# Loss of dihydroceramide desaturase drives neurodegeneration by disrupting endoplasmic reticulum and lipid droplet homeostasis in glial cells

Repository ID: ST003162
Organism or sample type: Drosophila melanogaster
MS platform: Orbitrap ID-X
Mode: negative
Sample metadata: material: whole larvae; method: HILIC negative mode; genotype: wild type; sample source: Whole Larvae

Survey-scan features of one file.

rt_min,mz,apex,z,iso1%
3.25,91.030,4.0e4,-,-
3.26,134.895,1.2e5,-,-
3.26,97.041,7.3e4,-,-
3.26,87.009,2.6e4,-,-
3.26,330.918,1.4e4,-,-
3.26,351.084,1.2e4,-,-
3.26,136.863,1.2e4,-,-
3.27,129.019,6.2e4,-,-
3.28,108.020,7.3e4,-,-
3.28,98.967,6.8e4,-,-
3.29,165.075,1.3e5,-,-
3.30,134.895,1.1e5,-,-
3.30,157.052,2.9e4,-,-
3.31,110.940,3.4e4,-,-
3.31,130.041,2.1e4,1,12
3.32,88.040,5.1e4,-,-
3.32,152.023,3.1e4,-,-
3.32,111.009,2.1e4,-,-
3.32,153.030,1.9e4,-,-
3.33,164.067,1.3e4,-,-
3.34,90.010,4.1e4,-,-
3.35,147.045,1.1e5,-,-
3.35,108.020,9.3e4,-,-
3.35,92.025,5.2e4,-,-
3.35,202.046,3.1e4,-,-
3.35,87.009,2.2e4,-,-
3.35,164.067,1.9e4,-,-
3.36,164.075,2.0e4,-,-
3.39,134.895,9.8e4,-,-
3.40,147.045,1.4e5,1,9
3.40,152.029,1.2e5,1,2
3.40,97.041,8.0e4,-,-
3.40,187.003,4.5e4,1,7
3.40,90.010,3.9e4,1,6
3.40,130.041,2.1e4,1,16
3.40,196.065,2.0e4,-,-
3.40,200.048,6.0e4,1,10
3.40,159.031,3.0e4,-,-
3.40,172.063,2.6e4,1,10
3.40,151.030,1.7e4,-,-
3.41,157.052,3.0e4,-,-
3.41,136.052,1.9e4,-,-
3.42,98.967,6.3e4,-,-
3.42,92.025,5.2e4,-,-
3.42,88.040,4.4e4,-,-
3.44,91.030,3.6e4,-,-
3.45,103.040,3.1e4,-,-
3.45,97.041,7.6e4,-,-
3.46,138.031,5.0e4,-,-
3.46,92.928,4.1e4,-,-
3.46,130.957,1.8e4,-,-
3.47,108.020,7.4e4,-,-
3.47,164.068,1.4e4,-,-
3.50,134.895,8.2e4,-,-
3.50,132.868,4.7e4,-,-
3.50,156.041,2.2e4,-,-
3.50,121.051,1.3e4,-,-
3.52,97.041,8.2e4,-,-
3.52,110.940,3.3e4,-,-
3.52,225.024,1.3e4,-,-
3.53,129.019,7.1e4,-,-
3.54,165.075,1.1e5,-,-
3.54,130.087,6.5e4,-,-
3.54,90.010,4.4e4,-,-
3.54,141.031,2.7e4,-,-
3.54,196.065,1.7e4,-,-
3.54,122.036,1.4e4,-,-
3.55,97.041,8.1e4,-,-
3.55,96.977,1.2e4,-,-
3.56,92.928,4.9e4,-,-
3.56,94.925,3.3e4,-,-
3.58,159.031,2.3e4,-,-
3.58,196.065,1.8e4,-,-
3.58,198.954,1.8e4,-,-
3.59,97.041,8.0e4,-,-
3.59,72.943,1.4e4,-,-
3.60,70.946,1.8e4,-,-
3.63,157.052,2.7e4,-,-
3.64,199.038,4.6e4,-,-
3.64,305.018,3.8e4,1,11
3.64,201.035,1.4e4,1,19
3.65,196.065,1.9e4,-,-
3.65,142.999,6.7e4,-,-
3.65,99.009,5.4e4,-,-
3.65,864.988,2.6e4,1,23
3.65,441.117,1.8e4,1,22
3.65,840.002,1.6e4,1,83
3.65,168.041,1.2e4,-,-
3.67,141.021,6.3e4,-,-
3.67,863.987,2.1e4,3,119
3.68,157.052,2.8e4,-,-
3.68,865.322,2.6e4,1,11
3.68,840.337,2.0e4,3,93
3.68,208.935,1.8e4,-,-
3.68,179.054,1.3e4,-,-
3.69,208.986,1.1e5,1,7
3.69,129.019,8.3e4,-,-
3.69,90.010,4.2e4,-,-
3.69,226.013,3.5e4,-,-
3.70,98.967,9.1e4,-,-
3.70,152.996,7.8e4,-,-
3.70,134.047,3.0e4,-,-
3.70,864.655,3.0e4,1,36
3.70,137.036,1.5e4,-,-
3.70,134.074,2.2e4,-,-
3.70,169.098,1.6e4,-,-
3.71,142.999,8.0e4,-,-
3.71,111.009,3.4e4,-,-
3.71,200.049,2.6e4,-,-
3.71,194.082,1.4e4,-,-
3.72,98.967,9.8e4,-,-
3.72,92.025,6.0e4,-,-
3.72,256.094,5.7e4,1,12
3.72,144.020,1.3e4,-,-
3.73,254.698,4.0e4,3,32
3.73,166.064,1.9e4,-,-
3.73,487.650,1.6e4,-,-
3.73,196.065,1.5e4,-,-
3.73,178.577,1.3e4,-,-
3.73,506.165,1.2e4,-,-
3.73,135.030,1.5e5,1,4
3.73,388.172,1.1e5,1,14
3.73,99.009,6.9e4,-,-
3.73,233.078,5.3e4,-,-
3.73,342.566,2.6e4,2,32
3.73,174.077,1.7e4,-,-
3.73,535.155,1.4e4,-,-
3.73,124.988,1.4e4,-,-
3.73,238.092,1.3e4,-,-
3.74,187.098,3.4e4,-,-
3.74,278.124,3.2e4,-,-
3.74,149.045,2.3e4,-,-
3.74,134.074,2.2e4,-,-
3.74,71.014,2.0e4,-,-
3.74,161.045,1.7e4,-,-
3.74,161.057,1.5e4,-,-
3.74,228.010,1.4e4,-,-
3.74,163.061,1.2e4,-,-
3.75,112.986,4.2e4,-,-
3.75,255.110,2.6e4,-,-
3.75,229.997,2.0e4,-,-
3.75,114.020,1.9e4,-,-
3.75,199.028,1.7e4,-,-
3.75,188.093,1.4e4,-,-
3.76,571.132,1.4e5,1,16
3.76,237.088,1.4e5,-,-
3.76,205.083,1.2e5,1,8
3.76,135.031,1.1e5,1,6
3.76,129.019,9.0e4,-,-
3.76,293.114,7.0e4,1,16
3.76,191.020,6.0e4,-,-
3.76,249.062,4.4e4,1,14
3.76,91.030,4.1e4,-,-
3.76,319.097,3.8e4,1,18
3.76,686.144,3.4e4,1,26
3.76,215.033,3.0e4,-,-
3.76,157.052,3.0e4,-,-
3.76,506.168,2.8e4,-,-
3.76,155.046,1.6e4,-,-
3.76,247.002,1.4e4,-,-
3.76,380.155,1.3e4,-,-
3.77,267.082,3.4e4,-,-
3.77,173.488,2.4e4,-,-
3.77,267.080,1.7e4,-,-
3.77,169.018,1.5e4,-,-
3.77,119.035,1.3e4,-,-
3.77,774.249,1.1e4,-,-
3.77,157.087,1.2e4,-,-
3.78,88.040,7.6e4,-,-
3.78,134.895,7.5e4,-,-
3.78,116.035,3.0e4,-,-
3.78,159.031,2.8e4,-,-
3.78,96.977,1.7e4,-,-
3.78,145.062,1.5e4,-,-
3.78,132.030,1.2e4,-,-
3.79,571.132,1.4e5,1,18
3.79,92.025,7.0e4,-,-
3.79,116.025,5.9e4,-,-
3.79,305.081,4.5e4,1,13
3.79,217.108,3.9e4,1,8
3.79,173.489,2.2e4,-,-
3.79,146.046,1.9e4,-,-
3.80,91.030,6.9e4,-,-
3.80,267.065,4.5e4,-,-
3.80,267.067,4.2e4,-,-
3.80,114.056,4.1e4,-,-
3.80,130.084,3.5e4,-,-
3.80,199.170,1.6e4,-,-
3.80,279.099,1.6e4,-,-
3.80,88.004,7.3e4,-,-
3.80,96.977,2.7e4,-,-
3.80,117.019,2.4e4,-,-
3.80,242.078,1.5e4,-,-
3.81,103.040,4.5e4,-,-
3.81,95.980,3.9e4,-,-
3.82,225.186,3.6e4,-,-
3.83,112.052,5.9e4,-,-
3.83,803.238,4.4e4,1,38
3.83,171.077,1.5e4,-,-
3.83,246.110,1.4e4,-,-
3.83,307.105,1.3e4,-,-
3.83,127.051,1.2e4,-,-
3.83,94.982,1.2e4,-,-
3.83,88.040,1.2e5,-,-
3.83,141.021,6.0e4,-,-
3.83,173.488,1.8e4,-,-
3.84,132.091,3.0e4,-,-
3.84,470.189,1.7e4,-,-
3.84,136.051,1.4e4,-,-
3.84,738.272,1.3e4,1,36
3.85,91.022,1.1e5,-,-
3.85,98.025,3.3e4,-,-
3.85,254.016,2.8e4,-,-
3.85,289.056,2.3e4,-,-
3.85,329.029,1.4e4,-,-
3.86,76.970,8.4e4,-,-
3.86,114.056,5.1e4,-,-
3.86,173.489,2.0e4,-,-
3.86,203.083,1.2e4,-,-
3.87,119.025,4.6e4,-,-
3.87,90.010,4.2e4,-,-
3.87,259.130,7.1e4,1,12
3.87,225.099,1.7e4,-,-
3.87,113.024,1.4e4,-,-
3.88,91.030,8.9e4,-,-
3.88,175.072,4.3e4,-,-
3.88,131.046,2.8e4,-,-
3.88,267.082,2.4e4,-,-
3.89,88.040,1.3e5,1,4
3.89,191.056,2.6e4,-,-
3.90,108.020,2.0e4,-,-
3.90,201.088,1.4e4,-,-
3.91,130.090,5.0e4,-,-
3.91,90.010,4.4e4,1,5
3.91,232.094,2.2e4,-,-
3.91,91.022,1.2e5,-,-
3.91,129.019,7.6e4,-,-
3.91,99.020,7.2e4,-,-
3.91,97.041,7.1e4,-,-
3.91,112.052,6.4e4,-,-
3.91,165.040,5.3e4,-,-
3.91,74.025,3.6e4,-,-
3.91,115.076,3.2e4,-,-
3.91,157.052,3.2e4,-,-
3.91,150.023,1.2e4,-,-
3.92,91.030,9.5e4,-,-
3.92,119.025,4.9e4,-,-
3.92,95.980,3.7e4,-,-
3.92,101.024,2.5e4,-,-
3.92,159.031,2.5e4,-,-
3.92,145.014,1.4e4,-,-
3.92,251.115,1.3e4,-,-
3.92,123.045,1.2e4,-,-
3.93,107.025,2.9e4,-,-
3.93,130.091,2.4e4,-,-
3.93,130.041,2.1e4,-,-
3.94,87.009,2.8e4,-,-
3.94,245.114,1.6e4,-,-
3.95,91.022,1.1e5,-,-
3.95,93.001,2.2e4,-,-
3.95,90.010,4.3e4,-,-
3.95,216.099,2.0e4,-,-
3.97,166.054,9.5e4,-,-
3.97,121.041,4.0e4,-,-
3.99,88.040,9.7e4,-,-
3.99,130.084,2.2e4,-,-
3.99,136.051,1.6e4,-,-
4.00,290.088,1.6e5,1,9
4.00,91.030,8.8e4,-,-
4.00,144.045,8.2e4,-,-
4.00,236.079,6.8e4,1,8
4.00,211.001,6.7e4,-,-
4.00,207.078,6.1e4,1,12
4.00,147.030,5.9e4,-,-
4.00,190.051,4.9e4,-,-
4.00,283.068,1.9e4,1,17
4.00,91.022,1.2e5,-,-
4.00,173.082,3.6e4,1,11
4.00,98.025,3.4e4,-,-
4.00,242.115,1.9e4,-,-
4.02,95.980,3.7e4,-,-
4.02,74.025,3.0e4,-,-
4.02,96.977,2.7e4,-,-
4.03,97.041,6.1e4,-,-
4.03,141.021,5.2e4,-,-
4.03,121.041,4.5e4,-,-
4.03,146.061,3.3e4,-,-
4.03,200.057,1.9e4,1,8
4.03,192.053,1.4e4,-,-
4.04,114.936,4.1e4,-,-
4.05,91.030,7.8e4,-,-
4.05,99.020,6.0e4,-,-
4.06,88.040,8.9e4,-,-
4.06,92.025,4.9e4,-,-
4.06,149.045,1.1e4,-,-
4.06,149.046,1.3e4,-,-
4.07,458.117,1.7e4,1,20
4.08,179.056,5.3e4,-,-
4.08,141.021,5.3e4,-,-
4.08,299.063,3.4e4,1,11
4.08,157.052,2.8e4,-,-
4.09,135.945,8.9e4,-,-
4.10,90.010,4.1e4,-,-
4.12,167.016,1.7e5,-,-
4.12,167.014,3.6e4,-,-
4.12,151.040,1.7e4,-,-
4.13,91.022,1.2e5,-,-
4.13,114.936,4.3e4,-,-
4.13,166.014,1.6e4,-,-
4.14,95.980,3.7e4,-,-
4.14,173.488,3.6e4,-,-
4.14,335.040,2.9e4,-,-
4.14,167.036,2.4e4,-,-
4.15,99.020,6.7e4,-,-
4.15,141.021,6.3e4,-,-
4.15,335.060,3.6e4,-,-
4.15,167.086,1.7e4,-,-
4.15,166.955,1.4e4,-,-
4.16,169.027,4.9e4,-,-
4.16,130.041,3.2e4,-,-
4.16,125.019,2.5e4,-,-
4.16,120.057,1.7e4,-,-
4.16,100.040,1.2e4,-,-
4.16,142.026,1.2e4,-,-
4.16,671.108,1.1e5,-,-
4.16,182.032,5.7e4,-,-
4.16,103.040,4.5e4,-,-
4.16,173.488,4.3e4,-,-
4.16,97.004,3.6e4,-,-
4.16,83.763,1.5e4,-,-
4.17,839.138,2.3e4,1,38
4.18,336.046,1.3e5,-,-
4.18,136.943,6.6e4,-,-
4.18,503.079,6.3e4,1,11
4.18,121.041,3.8e4,-,-
4.18,88.004,2.5e4,-,-
4.18,166.013,1.6e4,-,-
4.18,105.046,1.2e4,-,-
4.19,96.020,4.8e4,-,-
4.19,83.763,1.3e4,-,-
4.19,91.022,1.1e5,-,-
4.19,923.153,4.9e4,2,86
4.19,123.007,1.3e4,-,-
4.20,114.936,4.8e4,-,-
4.20,503.079,4.6e4,1,27
4.20,123.031,1.5e4,-,-
4.22,130.041,2.5e4,-,-
4.22,170.028,1.9e4,-,-
4.22,133.041,1.6e4,-,-
4.22,167.026,1.2e5,1,7
4.22,671.109,8.5e4,1,26
4.22,167.030,4.5e4,-,-
4.22,107.025,3.2e4,-,-
4.22,74.991,1.6e4,-,-
4.22,94.982,1.5e4,-,-
4.22,166.013,1.5e4,-,-
4.22,839.640,1.3e4,-,-
4.24,173.489,3.7e4,-,-
4.25,88.040,9.5e4,-,-
4.25,92.025,4.6e4,-,-
4.25,179.056,2.0e4,-,-
4.26,91.030,8.3e4,-,-
4.26,503.080,2.7e4,-,-
4.26,151.061,2.0e4,-,-
4.26,144.057,1.3e4,-,-
4.27,166.976,1.3e4,-,-
4.28,357.031,3.8e4,1,13
4.28,141.021,6.1e4,-,-
4.28,189.003,5.6e4,-,-
4.28,357.032,2.6e4,1,19
4.28,173.489,1.6e4,-,-
4.29,91.022,1.2e5,-,-
4.29,76.970,7.5e4,-,-
4.29,112.052,5.6e4,-,-
4.29,242.078,4.6e4,1,11
4.29,199.001,1.5e4,-,-
4.30,363.079,5.5e4,1,15
4.30,243.062,4.0e4,-,-
4.30,96.970,2.5e4,-,-
4.31,99.020,6.4e4,-,-
4.31,363.080,3.0e4,1,27
4.31,91.030,8.5e4,-,-
4.31,151.061,6.5e4,1,7
4.31,116.929,5.9e4,-,-
4.32,76.970,7.8e4,-,-
4.32,103.004,1.4e4,-,-
4.33,88.041,7.7e4,-,-
4.33,266.947,1.2e4,-,-
4.33,143.046,1.2e4,-,-
4.33,166.975,1.1e4,-,-
4.34,90.010,3.9e4,-,-
4.35,151.061,8.6e4,1,6
4.35,97.041,5.3e4,-,-
4.35,134.895,2.2e4,-,-
4.36,304.034,7.4e4,1,10
4.36,136.943,6.5e4,-,-
4.36,112.052,6.1e4,-,-
4.36,143.046,1.8e4,-,-
4.36,227.045,1.4e4,-,-
4.36,274.049,1.3e4,-,-
